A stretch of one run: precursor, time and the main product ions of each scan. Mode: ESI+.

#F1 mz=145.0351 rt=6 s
56.9652:44 84.9598:999 97.0076:90 102.9702:356 116.9720:71 118.9673:80 120.9808:269 121.9661:162 122.0192:910

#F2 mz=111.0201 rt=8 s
56.9652:218 79.0180:300 87.0041:547 88.0042:927 88.0231:318 89.0019:215 96.0092:105 97.0095:999 98.0071:234 106.0147:91

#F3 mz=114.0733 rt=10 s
55.9348:117 72.9374:61 73.0470:179 90.9477:49 91.0573:999

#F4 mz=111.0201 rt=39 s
56.9652:258 79.0180:344 87.0040:421 88.0042:981 88.0231:319 89.0019:235 96.0092:65 97.0095:999 98.0071:227 106.0147:79

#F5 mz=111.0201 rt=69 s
56.9652:261 79.0180:337 87.0040:394 88.0042:999 88.0231:333 89.0019:231 96.0093:57 97.0095:988 98.0071:228 106.0147:90

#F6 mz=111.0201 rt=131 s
56.9652:224 79.0179:331 87.0040:393 88.0042:999 88.0230:318 89.0019:211 96.0092:77 97.0094:957 98.0071:216 106.0148:85

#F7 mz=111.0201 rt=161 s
56.9652:226 79.0180:317 87.0041:382 88.0043:966 88.0231:296 89.0019:206 96.0094:79 97.0095:999 98.0072:233 106.0148:85

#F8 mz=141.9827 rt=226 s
55.9349:43 56.9427:73 56.9652:111 59.9306:68 70.0127:88 72.9373:255 79.0180:783 88.0231:999 90.9476:215 97.0074:67 97.0283:110 108.9583:73 113.9636:533 116.9720:113 118.9675:376 120.0236:253 128.9505:59 131.9741:337

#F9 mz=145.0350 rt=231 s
62.9294:59 84.9597:677 97.0076:94 102.9702:236 109.1011:74 118.9673:56 120.9808:170 121.9661:336 122.0192:999

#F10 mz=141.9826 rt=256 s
56.9652:110 70.0128:82 72.9373:110 79.0180:935 88.0231:999 90.9476:80 97.0283:94 113.9636:219 116.9720:60 118.9673:253 120.0235:117 131.9741:131 139.9877:42

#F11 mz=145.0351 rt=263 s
62.9294:73 81.0144:45 84.9597:562 97.0076:98 102.9702:190 116.9723:44 118.9673:57 120.9807:143 121.9661:493 122.0192:999

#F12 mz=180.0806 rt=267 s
55.9349:131 56.9652:872 84.9597:49 88.9684:63 97.9911:223 98.9614:51 111.9683:377 116.0017:353 116.9719:999 128.9507:485 129.9787:210 134.0126:78 139.9885:272 146.9610:645 155.9746:46 157.9740:159 169.9777:62 180.0808:723

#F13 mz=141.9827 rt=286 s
56.9652:106 70.0127:79 72.9373:85 79.0180:903 88.0231:999 90.9477:74 97.0284:63 113.9636:170 116.9719:66 118.9673:253 120.0234:92 131.9742:121

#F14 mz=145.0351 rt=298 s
62.9294:153 81.0145:57 84.9597:519 90.0195:78 97.0075:90 102.9702:168 103.9556:56 116.9717:51 118.9672:72 120.9806:132 121.9661:805 122.0191:999

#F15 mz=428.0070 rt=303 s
214.0847:404 244.0952:65 245.1031:230 305.0322:999 306.0353:93 318.0400:100 332.0200:223 334.0345:110 346.0348:245 350.0309:83

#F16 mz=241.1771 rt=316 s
51.0467:14 90.9477:28 113.9636:110 128.9506:26 131.9740:78 141.9581:156 159.9694:206 173.9059:18 177.9802:20 185.9842:24 209.2059:17 220.2180:19 239.1451:18 241.1771:999

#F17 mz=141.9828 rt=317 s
56.9652:119 70.0128:103 72.9373:50 79.0180:939 88.0231:999 90.9476:40 97.0284:77 113.9637:117 116.9719:56 118.9673:231 120.0234:51 131.9742:76

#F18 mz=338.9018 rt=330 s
56.9650:73 95.9954:67 191.0334:77 275.8893:101 297.8715:123 315.8848:999 333.8969:87

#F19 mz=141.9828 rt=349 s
56.9652:112 70.0128:89 72.9373:64 79.0180:966 88.0231:999 90.9476:47 97.0284:75 113.9636:139 116.9718:43 118.9673:172 131.9742:81

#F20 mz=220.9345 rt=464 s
84.9600:47 90.9766:999 114.8697:48 127.1663:65 130.0191:49 146.9601:76 153.9803:89 155.8909:50 185.1854:52 203.1907:49

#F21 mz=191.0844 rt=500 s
71.0607:230 72.9374:36 96.9951:152 105.9630:161 113.9639:248 121.9657:33 123.9642:99 123.9725:143 128.0193:113 131.9743:174 140.9513:37 144.9823:40 148.0869:35 148.9773:41 149.0820:79 158.9615:93 159.9697:37 191.0838:999

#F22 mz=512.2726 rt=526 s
90.9767:147 167.0458:45 184.9566:142 194.9406:999 212.9512:831 217.9568:835 219.9845:53 235.9668:311 256.2366:47 256.2629:46 283.2641:54 310.8335:47 376.1664:41

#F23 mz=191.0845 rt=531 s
67.9351:16 71.0606:163 96.9949:99 100.0237:14 105.9625:93 113.9634:31 120.9486:18 121.9660:33 122.9639:25 123.9638:65 123.9722:65 128.0187:70 131.9738:25 144.9821:23 146.9795:19 148.0869:27 149.0818:76 191.0839:999

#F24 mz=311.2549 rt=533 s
54.9439:53 57.0704:59 85.1011:60 90.9765:164 95.0854:106 184.8904:102 265.9132:109 311.2551:999

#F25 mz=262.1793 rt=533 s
58.0655:131 90.9766:999 238.0212:58 262.1800:879

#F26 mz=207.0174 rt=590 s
83.0604:70 84.9597:183 102.9699:60 115.9640:999 116.9721:82 124.0868:140 133.9744:543 143.9968:94 148.0865:187 156.9906:74 165.1135:479 165.9910:60 166.0974:121 184.0015:180 190.0974:59

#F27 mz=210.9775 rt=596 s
72.0446:635 90.9766:999 96.9951:58 119.9571:60 122.0430:126 140.0537:96 166.0697:86 175.0700:104 193.0803:63 194.0640:641

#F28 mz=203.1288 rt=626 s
82.9446:64 93.1187:53 121.0761:87 122.0716:72 134.0713:54 161.0823:67 162.1026:119 163.0975:176 186.1025:102 187.0978:113 203.1308:999

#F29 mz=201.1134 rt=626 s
80.9480:273 90.9767:63 107.0494:59 111.0113:40 124.9636:42 128.1434:999 159.1569:74 160.0871:65 201.1147:518

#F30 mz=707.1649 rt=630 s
73.0469:86 91.0572:619 93.0542:130 167.0558:160 225.0620:103 285.0113:87 287.0058:101 301.0587:125 317.3951:80 356.0724:116 357.0685:166 358.0703:145 361.0287:126 362.0274:150 363.0221:117 373.0992:88 431.0885:102 707.1681:999

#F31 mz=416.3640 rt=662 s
150.0677:211 151.0753:999 152.0822:69 163.0750:52 177.0908:226 191.1067:311 205.1228:49 295.9193:40 363.2805:42 416.3654:700

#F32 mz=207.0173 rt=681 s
83.0605:126 115.9639:464 124.0867:247 128.0706:57 133.9745:297 148.0869:93 165.1136:999 166.0969:83 184.0025:79

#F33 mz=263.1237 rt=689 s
71.0606:92 90.0523:54 169.0345:122 263.1241:999

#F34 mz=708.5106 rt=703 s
113.9469:55 136.0289:62 272.1881:67 309.2919:60 383.1418:310 439.2033:572 487.5532:79 495.2654:999 496.2703:364 539.5043:69 551.3282:588 552.3309:244 607.3906:508 608.3975:120 663.4451:340 681.9119:89

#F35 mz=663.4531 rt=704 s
57.0703:179 327.0777:313 383.1406:522 439.2024:564 495.2669:999 496.2730:106 551.3279:494 607.3921:235 608.3907:55 663.4573:49

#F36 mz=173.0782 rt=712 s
130.0611:69 150.9763:79 173.0786:999

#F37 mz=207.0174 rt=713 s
73.0651:110 82.9968:76 83.0604:177 115.9639:129 124.0870:178 133.9746:96 148.0867:278 165.1136:999 166.0971:135 200.9380:83

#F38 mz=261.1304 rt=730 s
55.1215:62 55.4692:50 58.1205:49 63.5234:51 66.1649:54 71.2215:52 88.1193:64 107.9668:132 112.2871:70 164.7083:70 193.4835:60 261.1306:999

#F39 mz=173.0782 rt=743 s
62.9281:33 97.8058:39 173.0782:999

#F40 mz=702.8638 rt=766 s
90.9765:529 158.9640:571 226.9514:999 294.9382:50 362.9262:158

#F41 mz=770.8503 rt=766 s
90.9765:480 158.9640:499 226.9514:999 294.9379:44 362.9263:197 430.9134:89

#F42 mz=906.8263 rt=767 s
90.9766:354 158.9641:441 226.9515:999 294.9380:44 362.9261:215 430.9135:172

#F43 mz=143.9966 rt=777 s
56.9652:130 70.0127:119 79.0179:999 84.9597:75 88.0231:618 121.9660:214

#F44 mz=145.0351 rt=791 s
62.9294:101 81.0144:58 84.9597:435 90.0196:79 97.0076:94 102.9702:158 120.9807:119 121.9661:528 122.0192:999

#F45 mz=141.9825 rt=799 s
55.9348:59 56.9426:137 56.9652:76 70.0127:51 72.9373:458 79.0180:646 88.0231:703 90.9476:372 97.0075:74 97.0283:63 108.9582:130 113.9636:999 116.9725:55 118.9679:168 120.0235:348 131.9741:638

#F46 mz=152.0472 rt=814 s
58.0656:141 59.0734:266 70.9418:40 84.9598:85 88.9525:35 97.0092:32 100.0244:120 105.0033:115 107.9598:103 111.9681:59 118.0349:96 128.0193:244 129.0202:100 130.0163:40 130.9660:37 146.0301:51 148.9773:42 152.0472:999

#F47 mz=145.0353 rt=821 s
84.9598:999 97.0075:72 102.9702:334 116.9722:49 118.9673:63 120.9808:279 121.9661:135 122.0192:819 138.9914:44

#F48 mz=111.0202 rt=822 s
56.9653:341 70.0127:46 79.0180:465 87.0041:623 88.0043:997 88.0232:475 89.0020:214 96.0093:119 97.0095:999 98.0072:269 106.0148:88

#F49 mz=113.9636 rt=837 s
55.9349:333 72.9374:233 73.0471:184 90.9477:190 91.0574:999 108.9582:67

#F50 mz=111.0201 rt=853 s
56.9652:240 79.0180:351 87.0040:533 88.0042:945 88.0231:352 89.0019:219 96.0092:83 97.0095:999 98.0071:237 106.0147:94

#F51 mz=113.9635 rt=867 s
55.9348:142 72.9373:124 73.0470:172 90.9476:82 91.0573:999

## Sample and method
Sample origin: Homo sapiens
Mass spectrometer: Q Exactive
Preparation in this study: 80% ethanol extraction of NIST SRM 1950; UHPLC on Phenomenex Kinetex (1.3, 1.7, 2.6 um) and Luna (1.6 um Polar, PS) C18 columns; Thermo Q Exactive, positive mode, DDA MS2.
This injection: extract: 80% ethanol; dose: dilution factor 625; method: Luna 1.6 um C18 PS; material: serum (NIST SRM 1950)
Study: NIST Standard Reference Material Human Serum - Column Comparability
